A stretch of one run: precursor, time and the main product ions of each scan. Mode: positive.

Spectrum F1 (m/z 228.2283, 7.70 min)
**DOMINANT (over 25%)** 57.069, 228.232
**INTERMEDIATE (5 to 25%)** 88.074, 101.007, 102.093, 114.091, 129.066

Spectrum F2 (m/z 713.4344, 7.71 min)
**DOMINANT (over 25%)** 469.275, 667.434, 713.444
**INTERMEDIATE (5 to 25%)** 153.093, 161.134, 179.142, 451.261, 470.285, 497.260, 521.381, 668.442
**MINOR (up to 5%)** 139.116, 162.062, 256.095, 289.144, 291.146, 310.171, 331.035, 337.226, 387.152, 405.259, 431.183, 469.760, 470.761, 475.376, 477.663, 498.160, 499.433, 589.410, 621.442, 633.441, 638.845, 663.895, 667.489, 667.802, 667.882

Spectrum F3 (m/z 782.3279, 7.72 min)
**DOMINANT (over 25%)** 440.171, 458.182, 782.337
**INTERMEDIATE (5 to 25%)** 307.153, 441.168, 764.326
**MINOR (up to 5%)** 175.037, 213.102, 289.143, 459.178

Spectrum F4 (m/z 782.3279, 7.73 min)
**DOMINANT (over 25%)** 213.102, 228.076, 289.143, 307.153, 440.172
**INTERMEDIATE (5 to 25%)** 185.106
**MINOR (up to 5%)** 136.062, 175.039, 187.036, 201.098, 205.052, 214.108, 240.075, 271.127, 272.130, 290.143, 412.179, 422.159, 441.174

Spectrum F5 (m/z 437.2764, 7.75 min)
**DOMINANT (over 25%)** 155.010, 265.251, 339.291, 419.256
**INTERMEDIATE (5 to 25%)** 95.086, 247.241, 277.181, 397.152, 407.114
**MINOR (up to 5%)** 121.106, 195.173, 216.146, 340.292, 434.798

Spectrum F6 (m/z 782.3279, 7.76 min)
**DOMINANT (over 25%)** 440.171, 782.338
**INTERMEDIATE (5 to 25%)** 458.181, 764.326
**MINOR (up to 5%)** 307.152, 440.279, 441.164, 765.313

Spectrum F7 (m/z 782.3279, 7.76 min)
**DOMINANT (over 25%)** 440.171
**INTERMEDIATE (5 to 25%)** 307.153, 458.181
**MINOR (up to 5%)** 213.103, 308.159, 440.069, 441.172, 459.185, 746.310, 782.326

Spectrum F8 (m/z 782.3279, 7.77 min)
**DOMINANT (over 25%)** 213.102, 228.078, 289.144, 307.153, 440.171
**INTERMEDIATE (5 to 25%)** 185.104
**MINOR (up to 5%)** 58.065, 173.070, 213.199, 228.124, 229.078, 271.127, 289.215, 290.150, 361.092, 419.005, 427.236, 441.184, 442.144, 454.186, 456.245, 484.242, 513.152, 702.282

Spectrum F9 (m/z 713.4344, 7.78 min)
**DOMINANT (over 25%)** 713.443
**MINOR (up to 5%)** 637.293, 710.033

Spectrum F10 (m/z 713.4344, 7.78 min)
**DOMINANT (over 25%)** 667.437, 713.443
**INTERMEDIATE (5 to 25%)** 107.088, 216.054, 261.215, 367.153, 423.268, 451.273, 469.276, 497.277, 667.476
**MINOR (up to 5%)** 67.053, 81.069, 109.100, 234.106, 239.162, 285.284, 295.193, 374.139, 377.134, 388.244, 405.210, 424.233, 433.258, 441.287, 451.326, 475.370, 480.333, 497.320, 521.380, 522.368, 623.331, 668.442, 668.739, 669.186, 695.399

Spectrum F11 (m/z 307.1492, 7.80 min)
**DOMINANT (over 25%)** 289.144
**INTERMEDIATE (5 to 25%)** 175.039, 187.038, 271.133
**MINOR (up to 5%)** 43.052, 53.038, 55.054, 69.070, 81.071, 95.084, 99.044, 121.099, 189.017, 189.055, 191.031, 191.180, 201.057, 203.068, 205.047, 215.074, 219.062, 247.132, 261.146, 290.150

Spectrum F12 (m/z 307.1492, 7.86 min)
**DOMINANT (over 25%)** 289.144
**INTERMEDIATE (5 to 25%)** 175.040, 187.039, 271.133
**MINOR (up to 5%)** 55.054, 68.997, 115.053, 149.063, 163.040, 176.043, 183.045, 189.053, 193.049, 201.056, 215.072, 290.150, 290.814, 307.150

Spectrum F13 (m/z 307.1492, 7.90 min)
**DOMINANT (over 25%)** 289.144
**INTERMEDIATE (5 to 25%)** 271.133
**MINOR (up to 5%)** 43.054, 90.047, 193.049, 203.063, 261.148, 290.147

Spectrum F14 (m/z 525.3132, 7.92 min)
**DOMINANT (over 25%)** 285.077, 413.196, 525.318
**INTERMEDIATE (5 to 25%)** 69.070, 257.079, 283.057, 297.072, 299.090, 395.184, 397.198, 409.200, 414.192, 427.214, 441.223
**MINOR (up to 5%)** 86.096, 128.072, 141.071, 161.059, 165.013, 173.061, 173.128, 175.040, 213.092, 234.053, 273.071, 283.838, 294.090, 295.061, 298.204, 313.099, 327.116, 331.161, 337.061, 341.217, 455.242, 507.296

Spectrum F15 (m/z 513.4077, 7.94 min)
**DOMINANT (over 25%)** 279.231, 297.240, 513.413
**INTERMEDIATE (5 to 25%)** 181.123, 209.154, 219.210, 233.226, 261.221, 477.394, 495.403
**MINOR (up to 5%)** 69.071, 71.086, 95.084, 109.100, 121.101, 123.115, 125.129, 135.077, 139.075, 149.132, 151.148, 163.151, 167.107, 169.119, 179.142, 183.138, 193.194, 195.137, 199.170, 203.176, 261.908, 280.234, 365.115, 407.244, 468.185, 498.252

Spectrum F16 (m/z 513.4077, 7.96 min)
**DOMINANT (over 25%)** 279.230, 297.241, 513.415
**INTERMEDIATE (5 to 25%)** 181.122, 219.210, 233.225, 261.220, 477.393, 495.403
**MINOR (up to 5%)** 119.084, 149.134, 151.146, 163.111, 163.145, 169.119, 177.126, 177.160, 188.091, 193.197, 195.138, 209.155, 223.164, 243.209, 249.186, 280.234, 297.716, 459.376, 495.332

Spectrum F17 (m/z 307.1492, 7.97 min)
**DOMINANT (over 25%)** 289.143
**INTERMEDIATE (5 to 25%)** 175.039, 187.039, 189.055, 271.133
**MINOR (up to 5%)** 69.068, 90.977, 205.052, 290.141, 291.069

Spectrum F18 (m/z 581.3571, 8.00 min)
**DOMINANT (over 25%)** 191.104, 227.125, 377.229, 413.251, 581.360
**INTERMEDIATE (5 to 25%)** 109.101, 209.115, 279.119
**MINOR (up to 5%)** 95.085, 120.066, 144.100, 228.131, 251.119, 261.148, 287.126, 319.194, 345.129, 353.234, 355.068, 395.240, 414.256, 491.137, 535.392

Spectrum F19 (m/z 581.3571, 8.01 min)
**DOMINANT (over 25%)** 191.103, 227.124, 377.227, 413.250
**INTERMEDIATE (5 to 25%)** 133.100, 185.071, 191.071, 203.103, 279.112, 299.083, 440.187
**MINOR (up to 5%)** 44.058, 83.086, 227.261, 228.132, 311.169, 355.179, 377.301, 414.254

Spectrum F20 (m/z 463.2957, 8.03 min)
**DOMINANT (over 25%)** 111.042, 127.037, 156.072, 463.302
**INTERMEDIATE (5 to 25%)** 53.000, 95.047, 95.084, 98.033, 128.083, 142.058, 155.063, 172.094, 186.087, 215.090, 337.162, 377.192, 391.209
**MINOR (up to 5%)** 67.003, 196.124, 199.112, 207.029

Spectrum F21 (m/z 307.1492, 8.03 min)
**DOMINANT (over 25%)** 289.142
**INTERMEDIATE (5 to 25%)** 175.039, 271.132
**MINOR (up to 5%)** 187.040, 187.078, 189.055, 191.033, 191.067, 193.048, 201.055, 205.051, 247.126, 289.291

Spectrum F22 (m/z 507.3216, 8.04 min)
**DOMINANT (over 25%)** 507.327
**INTERMEDIATE (5 to 25%)** 141.051, 155.067, 171.062, 421.218
**MINOR (up to 5%)** 67.055, 68.021, 69.071, 83.011, 110.030, 111.043, 113.063, 124.045, 142.060, 156.073, 169.081, 192.080, 200.084, 215.086, 243.122, 255.158, 381.190, 432.294

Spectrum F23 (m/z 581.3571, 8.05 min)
**DOMINANT (over 25%)** 185.107, 227.126, 377.228, 413.250
**INTERMEDIATE (5 to 25%)** 105.031, 155.059, 156.081, 191.103, 197.099, 198.111, 270.098, 289.144, 297.061, 303.126, 312.112, 314.127, 581.356
**MINOR (up to 5%)** 45.034

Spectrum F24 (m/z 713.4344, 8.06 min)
**DOMINANT (over 25%)** 469.278, 621.433, 667.438
**INTERMEDIATE (5 to 25%)** 91.053, 267.153, 423.267, 470.281, 503.364, 609.401
**MINOR (up to 5%)** 423.358, 423.501, 466.765, 580.324, 610.266, 626.248

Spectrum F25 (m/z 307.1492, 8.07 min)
**DOMINANT (over 25%)** 289.143
**INTERMEDIATE (5 to 25%)** 175.038, 189.055, 271.132
**MINOR (up to 5%)** 65.039, 69.068, 97.100, 149.062, 187.039, 191.032, 193.050, 201.054, 203.071, 205.047, 215.067, 227.104, 261.145, 289.091

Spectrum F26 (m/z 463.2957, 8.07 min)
**DOMINANT (over 25%)** 111.041, 463.299
**INTERMEDIATE (5 to 25%)** 43.054, 98.035, 127.034, 142.058, 145.023, 199.093, 337.157, 345.078, 377.189, 395.013
**MINOR (up to 5%)** 95.047, 161.134, 173.127, 178.151, 460.363

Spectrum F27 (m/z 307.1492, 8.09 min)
**DOMINANT (over 25%)** 289.143
**INTERMEDIATE (5 to 25%)** 175.039, 271.134
**MINOR (up to 5%)** 176.043, 187.040, 187.074, 191.032, 193.053, 201.053, 215.071, 219.062, 229.090, 261.148, 290.140

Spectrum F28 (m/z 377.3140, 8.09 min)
**DOMINANT (over 25%)** 377.318
**INTERMEDIATE (5 to 25%)** 69.069, 125.129, 197.131, 211.150, 251.179, 252.189, 279.212, 293.222
**MINOR (up to 5%)** 57.068, 121.106, 136.934, 171.116, 265.196, 281.230, 283.244, 295.247, 359.183

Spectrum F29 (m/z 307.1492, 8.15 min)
**DOMINANT (over 25%)** 289.144
**INTERMEDIATE (5 to 25%)** 175.038, 187.041, 271.131, 290.145
**MINOR (up to 5%)** 147.036, 161.130, 173.025, 193.049, 205.049, 207.062, 215.070, 219.134, 229.083, 261.148, 307.149

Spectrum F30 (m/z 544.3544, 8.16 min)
**DOMINANT (over 25%)** 107.084, 134.045, 175.110, 365.317, 377.318, 393.319, 411.323
**INTERMEDIATE (5 to 25%)** 46.030, 69.071, 95.087, 149.134, 173.098, 185.131, 189.130, 249.163, 251.175, 253.194, 269.190, 283.233, 287.202, 323.149, 412.330, 498.314, 509.322
**MINOR (up to 5%)** 67.055, 70.028, 337.175, 369.321, 394.217, 525.727, 540.140

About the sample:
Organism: Penicillium atrosanguineum
Acquired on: 6545 Q-TOF LC/MS
Preparation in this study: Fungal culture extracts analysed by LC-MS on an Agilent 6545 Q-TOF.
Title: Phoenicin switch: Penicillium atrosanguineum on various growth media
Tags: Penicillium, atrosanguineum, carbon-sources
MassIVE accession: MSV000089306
